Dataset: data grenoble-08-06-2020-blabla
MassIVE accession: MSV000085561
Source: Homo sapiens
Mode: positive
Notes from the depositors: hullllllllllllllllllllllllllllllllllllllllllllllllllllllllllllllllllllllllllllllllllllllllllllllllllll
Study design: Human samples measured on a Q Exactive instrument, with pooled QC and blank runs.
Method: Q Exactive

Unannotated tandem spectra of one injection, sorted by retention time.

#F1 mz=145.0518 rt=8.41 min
121.968	100
62.931	29
99.046	20
127.041	5
71.051	5
103.957	5
145.052	3
122.021	2
81.035	2
53.040	2
80.941	1

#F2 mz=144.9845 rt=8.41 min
121.968	100
62.931	29
99.046	19
144.984	13
103.957	6
71.051	5
127.041	5
93.039	2
81.035	1
53.040	1
57.035	1

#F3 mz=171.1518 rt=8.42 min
171.152	100
148.979	91
148.021	90
97.009	79
89.073	72
72.046	62
120.026	43
130.968	35
130.010	34
89.942	25
125.963	20
107.952	20
72.939	19
83.087	18
78.999	12
113.966	12
55.056	12
71.931	11
129.954	9
131.976	8
128.953	8
146.964	8

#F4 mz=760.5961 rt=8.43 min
184.076	100
760.594	57
86.098	38
125.002	26
60.082	9
71.075	4
98.986	4
104.109	3
185.080	1

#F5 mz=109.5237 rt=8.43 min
87.006	100
96.011	14
78.001	9
86.008	5
72.939	2
90.950	1

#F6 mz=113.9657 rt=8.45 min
72.939	100
90.950	33
86.073	20
68.051	18
91.003	16
113.966	15
100.008	6
108.960	6
86.062	4
104.084	4
60.920	2

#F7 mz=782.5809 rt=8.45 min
184.076	100
782.579	73
86.098	43
125.002	24
60.082	8
71.075	4
146.984	4
98.986	4
104.109	3
56.051	2
57.072	1
95.088	1

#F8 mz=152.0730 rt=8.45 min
88.006	100
111.022	79
97.011	71
152.073	59
110.062	53
115.966	21
133.977	14
100.016	10
79.001	9
138.982	7
87.006	6
106.017	5
116.974	5
99.015	5
111.970	4
120.028	4
70.944	4
129.981	3
113.966	3
109.021	3
112.020	3
89.004	3

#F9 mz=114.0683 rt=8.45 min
114.068	100
72.939	47
90.950	14
86.073	9
68.051	9
91.003	6
100.008	4
108.960	3
86.062	2
83.087	2
72.046	2
104.084	2
72.082	2
58.067	1
69.071	1
69.035	1
70.067	1
87.046	1
96.083	1
86.033	1

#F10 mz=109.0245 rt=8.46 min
86.008	100
87.006	54
95.014	13
98.015	8
77.003	7
96.011	6
78.001	5
74.999	5
109.024	4
70.944	2
67.056	2
89.010	1
71.942	1
88.954	1
84.005	1
65.994	1

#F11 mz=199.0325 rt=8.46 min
125.005	100
158.005	44
106.994	39
176.016	36
97.010	23
74.098	22
128.953	11
148.021	10
78.999	10
146.964	9
55.936	8
100.078	6
158.963	5
130.010	5
135.947	4
153.958	4
176.975	3
88.970	2
199.032	2
169.979	2
120.025	2
83.087	2

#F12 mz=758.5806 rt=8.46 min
184.076	100
758.580	69
86.098	37
125.002	25
60.082	8
71.075	4
104.109	3
98.986	3

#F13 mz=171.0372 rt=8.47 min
148.021	100
97.010	81
89.073	74
72.046	68
120.026	44
130.010	40
148.979	33
83.087	18
78.999	14
55.056	12
130.969	11
72.939	10
171.037	9
107.953	7
125.963	7
89.942	7
129.954	5
147.964	5
84.046	5
128.953	4
146.964	4
88.934	4

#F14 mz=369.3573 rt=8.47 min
369.357	100
95.088	23
147.119	21
81.072	18
109.103	17
161.135	16
135.119	11
67.056	10
69.072	9
105.072	9
93.072	8
107.088	8
55.056	8
83.087	7
119.088	7
57.072	7
133.103	6
85.030	6
149.135	6
175.151	6
123.119	5
121.103	5

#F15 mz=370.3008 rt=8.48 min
85.030	100
370.301	71
60.082	10
144.104	3
69.072	3
83.087	2
311.227	2
55.056	2
109.103	2
57.071	2
57.035	2
81.072	2
97.103	2
95.087	1
147.119	1
148.123	1
161.135	1

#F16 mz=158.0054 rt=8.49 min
125.005	100
97.010	42
106.994	25
148.021	15
78.999	11
130.010	6
120.025	6
112.114	5
55.936	4
112.078	3
146.964	2
158.006	2
130.067	2
128.953	2
70.067	2
153.958	2
84.046	2
56.051	2
86.098	2
117.962	1
102.057	1
135.947	1

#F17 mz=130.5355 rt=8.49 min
97.010	100
84.083	75
84.046	50
120.026	41
85.009	35
108.025	22
78.999	10
67.937	8
125.963	7
94.014	7
85.086	6
88.006	5
56.051	5
89.942	5
126.974	4
85.067	4
86.062	4
71.931	4
96.954	4
118.945	3
58.067	3
107.952	3

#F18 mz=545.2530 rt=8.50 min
180.105	100
545.253	30
305.190	23
138.093	8
121.091	7
120.083	4
126.093	3
83.087	3
55.056	3
136.114	2
184.076	2
162.094	2
134.099	1
110.098	1

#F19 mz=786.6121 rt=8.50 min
184.076	100
786.610	54
86.098	36
125.002	24
60.082	8
71.075	4
98.986	3
104.109	3
185.080	1

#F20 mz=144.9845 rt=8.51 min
121.968	100
62.931	31
99.046	19
144.984	15
71.051	6
103.958	5
127.041	4
57.035	2
81.035	1
58.067	1
93.039	1

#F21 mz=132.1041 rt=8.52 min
86.098	100
97.011	16
88.006	14
89.004	10
98.009	7
69.072	6
115.966	4
132.104	4
111.022	3
58.067	2
86.008	2

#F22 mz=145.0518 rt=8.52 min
121.968	100
62.931	29
99.046	21
71.051	7
103.957	6
127.041	6
145.052	3
81.035	2
93.039	2
122.021	1
53.040	1
85.030	1
55.020	1
57.035	1
80.942	1

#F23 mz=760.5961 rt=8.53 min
184.076	100
760.594	58
86.098	37
125.002	25
60.082	8
71.075	4
98.986	3
104.109	3
185.080	2

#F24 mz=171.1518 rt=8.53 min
171.152	100
148.021	90
97.010	80
89.073	73
72.046	65
148.979	60
120.026	43
130.010	37
130.968	17
83.087	15
125.963	15
55.056	14
78.999	13
89.942	12
107.953	11
72.939	10
71.931	6
84.046	5
146.964	5
130.052	4
147.972	4
90.949	4

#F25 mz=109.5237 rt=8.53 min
87.006	100
96.011	15
78.001	10
86.008	7
72.939	2
95.013	1

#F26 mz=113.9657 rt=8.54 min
72.939	100
90.950	34
86.073	24
68.051	24
113.966	21
91.003	19
108.960	5
100.008	5
86.062	5
72.046	4
55.020	3
83.087	3
69.072	3
55.056	3
71.031	3

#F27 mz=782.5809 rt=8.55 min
184.076	100
782.580	78
86.098	42
125.002	24
60.083	9
146.984	5
71.075	4
98.986	3
104.109	3
57.072	1
95.087	1
69.072	1
56.051	1

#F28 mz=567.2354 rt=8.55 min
567.235	100
202.087	68
148.075	28
327.173	22
184.076	6
86.098	4
180.105	4
104.109	2
191.175	2
55.005	2
260.239	2
232.119	1

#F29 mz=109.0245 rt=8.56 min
86.008	100
87.006	54
95.014	13
98.015	9
96.011	8
77.003	8
74.999	5
78.001	5
109.024	4
70.944	3
71.942	2
67.056	2
72.939	2
84.005	1
65.994	1
67.998	1

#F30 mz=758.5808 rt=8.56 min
184.076	100
758.580	60
86.098	37
125.002	24
60.082	8
71.075	4
98.986	3
104.109	3

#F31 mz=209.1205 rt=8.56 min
209.120	100
153.057	34
139.041	22
135.046	19
57.072	9
121.031	5
117.962	1
191.110	1
79.056	1
65.040	1
85.067	1
107.051	1
93.072	1
93.035	1
55.056	1
69.072	1
163.114	1
81.072	1
83.051	1
127.041	1
109.067	1
99.082	1

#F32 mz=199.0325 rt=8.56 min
125.005	100
158.005	39
106.994	36
176.016	35
97.010	21
74.098	19
128.953	12
146.964	12
148.021	12
78.999	8
55.936	7
100.078	6
130.010	5
158.964	5
135.947	4
176.974	4
153.958	4
88.970	3
199.032	3
169.980	2
72.046	2
125.963	2

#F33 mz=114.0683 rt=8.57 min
114.068	100
72.939	45
90.950	15
86.073	9
68.051	9
91.003	6
108.960	3
100.008	3
104.084	2
72.046	2
86.062	2
55.056	1
69.072	1
83.087	1
81.997	1

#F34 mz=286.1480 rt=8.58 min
286.148	100
201.058	82
135.046	23
143.051	13
115.056	12
171.047	10
112.078	6
69.072	6
173.062	5
159.046	3
84.083	3
86.098	2
151.101	1

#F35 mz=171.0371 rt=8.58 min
148.021	100
97.010	79
89.073	78
72.046	67
120.026	48
130.010	35
148.979	31
83.087	21
78.999	14
55.056	13
72.939	11
171.036	10
130.968	9
89.942	8
125.963	7
107.952	7
129.954	5
130.052	5
143.042	5
146.963	5
90.950	5
84.046	5

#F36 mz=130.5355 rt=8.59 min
97.010	100
84.083	96
84.046	57
120.026	35
85.009	27
108.025	23
78.999	17
67.937	8
94.014	7
125.963	5
56.051	5
85.086	5
88.006	4
128.954	4
93.039	4
126.974	4
85.067	4
71.931	4
72.083	4
118.945	3
60.988	3
76.003	3

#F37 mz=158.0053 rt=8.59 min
125.005	100
97.010	43
106.994	25
148.021	16
78.999	12
130.010	5
120.026	5
112.114	5
55.936	4
112.078	3
146.964	3
128.953	2
117.961	2
130.067	2
158.005	2
86.098	2
56.051	2
70.067	2
74.939	2
84.046	2
153.958	1
60.988	1

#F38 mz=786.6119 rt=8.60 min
184.076	100
786.610	56
86.098	37
125.002	23
60.083	8
71.075	4
98.986	3
104.109	3
185.079	2

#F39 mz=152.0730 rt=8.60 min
88.006	100
111.022	75
97.011	73
152.073	48
110.062	45
115.966	20
133.977	13
100.016	11
79.001	9
87.006	8
138.982	8
106.017	5
116.974	5
120.027	4
111.970	4
99.016	4
129.981	3
89.004	3
109.021	3
70.944	3
113.966	2
69.995	2

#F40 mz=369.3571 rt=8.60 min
369.357	100
95.087	22
161.135	22
81.072	22
147.119	22
109.103	17
135.119	16
107.087	10
83.087	10
67.056	10
69.072	9
93.072	9
105.072	9
149.135	8
119.088	8
133.103	7
121.103	7
57.072	7
123.119	6
175.151	6
91.056	5
97.103	5

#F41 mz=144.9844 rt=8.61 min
121.968	100
62.931	26
99.046	19
144.984	14
103.957	5
71.051	5
127.041	4
85.030	2
93.038	1
57.035	1
81.035	1
58.067	1
53.040	1
75.028	1

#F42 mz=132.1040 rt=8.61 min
86.098	100
97.012	19
88.006	11
89.004	8
98.009	4
69.072	4
132.104	3
58.067	2
111.023	2
114.030	2

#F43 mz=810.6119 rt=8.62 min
184.076	100
810.611	63
86.098	44
125.002	27
60.082	9
71.075	4
98.986	4
104.109	3
185.079	1
56.051	1

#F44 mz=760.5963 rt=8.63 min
184.076	100
760.594	57
86.098	38
125.002	23
60.082	8
71.075	4
98.986	3
104.109	2
185.080	1

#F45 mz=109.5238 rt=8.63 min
87.006	100
96.011	13
78.001	9
86.008	7
72.939	3
95.014	1
90.950	1

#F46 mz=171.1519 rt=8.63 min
171.152	100
148.021	88
89.073	72
97.010	72
72.046	66
148.979	56
120.026	40
130.010	35
130.968	20
83.087	18
78.999	14
125.963	13
55.056	12
107.952	12
89.942	12
72.939	10
128.953	6
71.931	5
90.949	5
147.971	4
84.046	4
146.963	4

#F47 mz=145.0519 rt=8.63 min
121.968	100
62.931	28
99.046	18
103.958	6
127.041	6
71.051	5
145.052	3
122.021	2
80.942	1
55.019	1
85.030	1
57.035	1

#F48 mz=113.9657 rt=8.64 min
72.939	100
90.950	31
86.073	22
113.966	18
68.051	16
91.003	13
100.008	10
86.062	5
69.072	5
108.960	4
72.046	3
93.116	2

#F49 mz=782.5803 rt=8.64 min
184.076	100
782.580	70
86.098	40
125.002	23
60.082	9
71.075	5
146.984	4
98.986	3
104.109	2
56.051	1

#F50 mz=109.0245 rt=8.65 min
86.008	100
87.006	42
95.014	13
98.016	9
77.003	8
96.011	5
109.025	4
74.999	3
70.943	3
78.001	2
88.954	2
71.942	2
67.056	2
84.005	1
67.998	1
72.939	1
65.994	1

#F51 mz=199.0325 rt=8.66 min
125.005	100
158.005	48
106.994	41
176.016	41
97.010	24
74.098	21
148.021	12
128.953	11
78.999	10
55.936	9
146.963	9
130.010	6
100.078	6
135.947	5
158.964	5
153.958	4
176.975	4
199.033	3
83.087	2
88.970	2
120.026	2
125.963	2

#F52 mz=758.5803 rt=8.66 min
184.076	100
758.580	60
86.098	38
125.002	24
60.082	9
71.075	4
98.986	3
104.109	2

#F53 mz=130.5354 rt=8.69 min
97.010	100
84.083	83
84.046	57
120.026	37
85.009	30
108.025	18
78.999	12
67.937	7
85.086	7
56.051	6
94.014	6
85.067	5
126.974	5
88.006	4
125.963	4
85.050	3
128.953	3
119.953	3
71.931	3
112.077	3
74.098	3
67.056	3

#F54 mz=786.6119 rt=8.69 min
184.076	100
786.610	56
86.098	37
125.002	24
60.082	8
71.075	4
98.986	3
104.109	2
185.079	2

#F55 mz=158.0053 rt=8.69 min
125.005	100
97.010	44
106.994	26
148.021	17
78.999	12
130.010	7
120.026	6
112.114	6
55.936	5
112.078	3
128.953	3
130.067	2
158.005	2
146.963	2
117.961	2
86.098	1
153.958	1
84.046	1
84.083	1
115.966	1
56.051	1
60.988	1

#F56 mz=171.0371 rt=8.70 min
148.021	100
97.010	86
89.073	80
72.046	69
120.026	49
130.010	35
148.979	34
83.087	20
78.999	14
72.939	12
130.969	12
55.056	12
171.037	11
125.963	8
107.953	7
89.942	7
90.949	6
129.954	5
147.966	5
143.042	5
71.931	4
128.952	4

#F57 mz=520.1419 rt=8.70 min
520.142	100
58.067	44
100.114	34
184.076	28
86.098	24
72.083	19
264.272	6
125.002	6
201.094	3
104.109	3
55.056	2
69.071	2
73.090	2
67.056	2
159.047	2
60.082	2
79.056	2
93.072	1
381.742	1
95.087	1
57.071	1
109.103	1

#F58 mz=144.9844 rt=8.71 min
121.968	100
62.931	22
99.046	18
144.984	13
71.051	6
103.958	5
127.041	5
81.035	2
57.035	2
122.021	1
85.030	1
80.942	1
96.948	1

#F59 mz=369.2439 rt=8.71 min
369.244	100
305.227	29
192.141	20
210.152	15
220.136	15
147.119	14
81.072	12
166.162	12
95.087	12
109.103	10
351.232	9
161.135	9
124.078	8
69.072	7
124.114	7
86.098	7
135.119	6
107.088	6
67.056	5
238.147	5
93.072	5
83.087	5

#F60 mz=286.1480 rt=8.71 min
286.148	100
201.058	82
135.046	21
143.051	11
115.056	11
171.047	10
112.078	6
69.072	5
173.062	4
84.083	3
159.046	3
86.098	2
151.102	2

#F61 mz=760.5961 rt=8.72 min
184.076	100
760.595	56
86.098	39
125.002	25
60.082	8
71.075	3
98.986	3
104.109	2
185.079	2

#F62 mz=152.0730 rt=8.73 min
88.006	100
111.022	87
97.011	73
152.073	62
110.062	52
115.966	22
133.977	13
100.016	12
79.001	10
138.982	8
87.006	7
106.017	6
99.016	5
116.974	5
120.028	5
70.944	5
111.970	5
109.021	4
69.995	3
129.981	3
113.966	2
98.009	2

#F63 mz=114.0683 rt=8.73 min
114.068	100
72.939	53
90.950	18
86.073	13
68.051	10
91.003	6
100.008	5
108.960	3
86.062	2
104.084	2
69.072	2
72.046	2
69.085	2
111.115	1
110.945	1
